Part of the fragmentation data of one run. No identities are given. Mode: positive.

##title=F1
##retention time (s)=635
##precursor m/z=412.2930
       m/z        int
---------------------
  117.9572       1411
  133.9699       1411
  147.9848       1555
  182.9986       1508
  232.9274       1508
  247.9608       1388
  278.8692       1388
  289.1995       1411
  295.1937       1986
  311.1891       2081
  313.2052       1603
  331.2281       1890
  376.3181      10000
  377.3219       3276

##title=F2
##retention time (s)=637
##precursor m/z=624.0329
       m/z        int
---------------------
  393.9737        464
  455.9901        318
  475.9936        397
  477.9896        559
  540.0057       1522
  558.0150        440
  622.0286      10000

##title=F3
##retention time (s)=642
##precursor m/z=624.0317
       m/z        int
---------------------
  393.9691        408
  455.9847        416
  477.9886        568
  540.0056       1458
  558.0167        512
  622.0290      10000
  624.0295        307

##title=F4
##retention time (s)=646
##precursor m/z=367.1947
       m/z        int
---------------------
   97.9691       1703
  104.9991       1454
  137.0307       1116
  170.0206        940
  180.9928        911
  181.0812        999
  187.1381        999
  191.0455        984
  237.0795       1425
  275.9916        969
  306.1148        969
  314.8362        969
  316.9125       1013
  367.1926      10000

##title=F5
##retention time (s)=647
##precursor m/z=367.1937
       m/z        int
---------------------
   97.9643        936
  105.0011       1134
  110.9741       1217
  111.9846        944
  133.0327        629
  151.0060        720
  170.0233        679
  177.0519        853
  191.0366        886
  197.0464        844
  237.0815        985
  249.0790       1316
  259.0986        853
  367.1931      10000

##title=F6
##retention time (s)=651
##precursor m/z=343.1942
       m/z        int
---------------------
  110.9732        699
  121.1000        865
  147.1193        712
  165.0219        648
  193.0508        891
  211.0607        846
  223.0618        635
  251.0962        654
  303.2206        635
  319.1940        840
  325.1855        743
  337.2025       1449
  341.1698        654
  343.1954      10000

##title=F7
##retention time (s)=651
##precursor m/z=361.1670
       m/z        int
---------------------
  130.9992       4146
  152.9913       3506
  154.9969       6123
  163.9889       3774
  164.9945       4026
  167.0007       4614
  170.9961       4263
  179.0088       3440
  182.9954       3943
  184.9852       5386
  187.0085       3977
  189.0061       3389
  319.1960      10000
  337.2106       4866

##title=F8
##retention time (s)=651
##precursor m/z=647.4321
       m/z        int
---------------------
  327.2172        545
  343.1937      10000
  344.1967       2147
  345.2058        425
  347.1842        320
  361.2039       1544
  367.1976        954

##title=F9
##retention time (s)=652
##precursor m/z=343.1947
       m/z        int
---------------------
  110.9774       1405
  171.0286       1239
  193.0515       1980
  211.0653       1086
  287.2328       1494
  303.2175       1149
  304.2286       1226
  319.1916       4470
  320.2079       1265
  321.2256       1342
  337.2060       4011
  338.2066       2490
  339.2374       1290
  343.1950      10000

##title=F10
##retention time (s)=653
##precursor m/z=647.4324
       m/z        int
---------------------
  135.1144        486
  161.1324        820
  305.2438        631
  327.2125       2097
  328.2224       1277
  343.1926      10000
  344.1956       2612
  361.2045       4875
  362.2107        914
  363.2420        798
  367.1948       4805
  368.2014        944
  386.2291        493
  629.4373       1082

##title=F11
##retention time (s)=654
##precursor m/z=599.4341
       m/z        int
---------------------
  200.0685        379
  240.0458        373
  268.7983        427
  319.1942      10000
  320.1997       1503
  323.1831       1070
  328.2251        535
  337.2054       8306
  338.2092       2561
  341.2983        781
  355.2136        715
  356.8574        385
  384.4357        391
  393.2936        385

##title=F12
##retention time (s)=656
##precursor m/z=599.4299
       m/z        int
---------------------
  153.9955        814
  156.0125        854
  182.9365        868
  212.8351        854
  290.6802        828
  317.1783        975
  319.1951       5303
  320.1961       3152
  323.1869        921
  337.2040      10000
  338.2096       2737
  341.3025       1295
  343.1948       1202
  355.2123       1428

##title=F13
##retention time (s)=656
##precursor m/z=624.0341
       m/z        int
---------------------
  343.1941        525
  393.9709        340
  455.9878        339
  475.9946        349
  477.9886        635
  540.0038       1437
  558.0180        444
  622.0286      10000
  624.0327        347

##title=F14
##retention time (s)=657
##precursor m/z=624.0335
       m/z        int
---------------------
  343.1941        572
  393.9694        372
  455.9868        337
  475.9922        349
  477.9886        687
  540.0051       1123
  558.0179        473
  622.0291      10000
  624.0351        323

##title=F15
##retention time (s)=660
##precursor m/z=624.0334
       m/z        int
---------------------
  415.9731        307
  477.9888        564
  540.0050       1552
  558.0170        581
  622.0297      10000
  624.0316        302

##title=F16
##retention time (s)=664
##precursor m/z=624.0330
       m/z        int
---------------------
  393.9734        301
  477.9883        530
  540.0071       1277
  558.0154        468
  622.0289      10000

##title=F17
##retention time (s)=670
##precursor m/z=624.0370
       m/z        int
---------------------
  393.9706        314
  475.9949        340
  477.9902        598
  540.0070       1498
  558.0161        464
  622.0292      10000
  624.0338        305

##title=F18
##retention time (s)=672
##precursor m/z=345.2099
       m/z        int
---------------------
  164.0968       1748
  165.0236       1143
  181.0010        992
  190.1670       1059
  193.0529        992
  195.0808       1631
  203.1119       1025
  217.0954       1008
  232.8939        941
  259.1308       1143
  287.1487        958
  343.1941       2959
  343.2375       1025
  345.2130      10000

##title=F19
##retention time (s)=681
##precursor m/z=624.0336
       m/z        int
---------------------
  393.9697        307
  475.9957        356
  477.9904        557
  540.0049       1344
  558.0156        403
  622.0286      10000
  624.0372        316

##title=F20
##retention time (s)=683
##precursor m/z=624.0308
       m/z        int
---------------------
  393.9706        497
  455.9880        359
  475.9965        405
  477.9889        631
  540.0074       1493
  558.0173        704
  622.0281      10000

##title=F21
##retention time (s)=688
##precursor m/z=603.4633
       m/z        int
---------------------
  101.9507        632
  281.8517        607
  319.1928       2195
  320.1984        673
  321.2110       8486
  322.2167       1637
  323.2100        665
  337.2048       2668
  337.2611        598
  338.2083       1331
  339.2204      10000
  340.2221       2952
  357.2305       1846
  382.8925        607

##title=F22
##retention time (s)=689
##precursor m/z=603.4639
       m/z        int
---------------------
  261.9287        889
  312.0176        792
  319.1902       2515
  321.2098       7432
  322.2141       2389
  323.2099        889
  324.8877        833
  325.2142       1166
  337.2068       3682
  339.2210      10000
  340.2185       1722
  345.2092        847
  357.2310       1333
  372.0083       1153

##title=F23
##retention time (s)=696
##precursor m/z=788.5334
       m/z        int
---------------------
  104.1070        887
  183.0738        806
  184.0740      10000
  245.0546        873
  249.1278        847
  267.2684        873
  401.2229       1022
  425.3873        806
  482.4923        833
  535.3959        860
  605.5429       1693
  666.8574        820
  707.0706        860
  788.5399       1666

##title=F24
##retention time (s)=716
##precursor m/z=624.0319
       m/z        int
---------------------
  455.9865        348
  475.9941        369
  477.9898        620
  540.0046       1165
  558.0157        519
  622.0294      10000

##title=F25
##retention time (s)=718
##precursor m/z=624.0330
       m/z        int
---------------------
  393.9716        483
  413.9742        397
  455.9890        324
  477.9868        525
  540.0055       1497
  541.0087        339
  558.0164        487
  622.0297      10000

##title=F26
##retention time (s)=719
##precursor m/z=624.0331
       m/z        int
---------------------
  393.9731        414
  477.9885        401
  540.0051       1062
  558.0142        461
  622.0295      10000

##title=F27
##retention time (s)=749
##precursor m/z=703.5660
       m/z        int
---------------------
  110.0782        934
  124.9999       1326
  127.0038        859
  142.1220        922
  184.0730      10000
  185.0769       1111
  249.2502        783
  286.8315        909
  382.7753        757
  398.7153        795
  406.8634        808
  549.7050        757
  568.6664        846
  703.5645       1073

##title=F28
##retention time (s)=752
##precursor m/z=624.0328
       m/z        int
---------------------
  475.9937        314
  477.9885        649
  540.0071       1235
  558.0152        459
  622.0292      10000

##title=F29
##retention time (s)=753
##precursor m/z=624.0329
       m/z        int
---------------------
  477.9881        445
  540.0046       1304
  558.0159        420
  622.0289      10000
  624.0320        403

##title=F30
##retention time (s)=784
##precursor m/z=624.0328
       m/z        int
---------------------
  393.9720        442
  475.9942        307
  477.9868        441
  540.0068       1282
  558.0142        447
  622.0284      10000
  624.0345        343

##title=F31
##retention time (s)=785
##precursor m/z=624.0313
       m/z        int
---------------------
  475.9957        418
  477.9894        628
  540.0057       1322
  558.0141        561
  622.0288      10000
  624.0341        306

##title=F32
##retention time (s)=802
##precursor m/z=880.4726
       m/z        int
---------------------
  104.1091       1002
  185.8959        892
  190.8976       1893
  248.9173       1033
  288.9894        845
  289.9807       1377
  305.9802      10000
  478.3308        892
  547.1519       1033
  598.4944        955
  681.2889        892
  690.6452        845
  760.3556        892
  880.4667       5898

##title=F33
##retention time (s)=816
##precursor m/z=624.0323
       m/z        int
---------------------
  475.9954        320
  477.9870        546
  540.0049       1313
  558.0170        424
  622.0278      10000

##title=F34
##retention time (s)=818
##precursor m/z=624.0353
       m/z        int
---------------------
  393.9709        372
  475.9885        499
  477.9876        640
  540.0061       1593
  558.0147        527
  622.0289      10000

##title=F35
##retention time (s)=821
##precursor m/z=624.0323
       m/z        int
---------------------
  477.9886        462
  540.0053       1208
  558.0173        416
  622.0294      10000

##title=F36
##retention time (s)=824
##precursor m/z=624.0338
       m/z        int
---------------------
  393.9733        327
  455.9890        363
  477.9924        792
  540.0044       1528
  541.0137        367
  558.0128        469
  622.0284      10000

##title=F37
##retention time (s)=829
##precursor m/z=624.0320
       m/z        int
---------------------
  393.9702        465
  455.9905        331
  477.9891        633
  540.0058       1510
  558.0153        466
  622.0292      10000

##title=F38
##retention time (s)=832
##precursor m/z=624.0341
       m/z        int
---------------------
  475.9930        321
  477.9913        497
  540.0073       1338
  541.0054        321
  558.0150        573
  622.0292      10000

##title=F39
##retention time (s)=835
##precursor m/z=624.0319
       m/z        int
---------------------
  393.9700        351
  477.9895        611
  540.0045       1714
  558.0166        476
  622.0292      10000
  624.0296        363

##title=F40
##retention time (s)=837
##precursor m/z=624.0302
       m/z        int
---------------------
  393.9735        369
  455.9855        427
  477.9870        547
  540.0058       1155
  558.0203        593
  622.0287      10000

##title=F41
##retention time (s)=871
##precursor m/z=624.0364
       m/z        int
---------------------
  477.9880        729
  540.0074       1182
  622.0275      10000

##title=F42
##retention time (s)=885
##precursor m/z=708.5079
       m/z        int
---------------------
  205.0136        729
  439.2049       1469
  495.2657       7939
  496.2656       3308
  497.2735       1525
  528.0851        729
  551.3253      10000
  552.3283       3699
  607.3889       7856
  608.3907       3162
  663.4482       6064
  664.4571       4048
  665.4694       1367
  706.1499       1323

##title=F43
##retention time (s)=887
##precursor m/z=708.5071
       m/z        int
---------------------
  165.9759       1169
  353.8999       1322
  397.3019       1379
  428.8217       1207
  439.2013       1877
  495.2653      10000
  496.2700       2126
  551.3243       5210
  552.3265       4292
  607.3875       5308
  608.3900       6396
  609.3921       1973
  663.4540       4463
  664.4509       5229

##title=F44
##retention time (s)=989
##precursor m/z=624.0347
       m/z        int
---------------------
  393.9700        399
  475.9958        321
  477.9899        530
  540.0057       1302
  558.0162        367
  622.0290      10000

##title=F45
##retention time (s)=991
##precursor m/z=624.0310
       m/z        int
---------------------
  393.9696        410
  475.9925        384
  477.9895        690
  540.0051       1225
  558.0186        410
  622.0290      10000
  624.0328        303

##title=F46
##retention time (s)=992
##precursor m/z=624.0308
       m/z        int
---------------------
  475.9911        313
  477.9868        617
  540.0040       1122
  541.0112        323
  558.0154        458
  622.0289      10000

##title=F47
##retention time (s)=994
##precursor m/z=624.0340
       m/z        int
---------------------
  393.9709        355
  475.9950        344
  477.9901        504
  540.0055       1434
  558.0148        540
  622.0293      10000
  624.0345        359

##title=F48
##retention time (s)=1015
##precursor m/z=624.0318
       m/z        int
---------------------
  393.9708        353
  477.9887        501
  540.0043       1415
  558.0151        408
  622.0284      10000

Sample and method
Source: Homo sapiens
Acquired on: maXis
Preparation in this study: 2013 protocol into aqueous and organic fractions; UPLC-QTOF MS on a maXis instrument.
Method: aqueous extract, maXis
Material: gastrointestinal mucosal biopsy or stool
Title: Human dataset
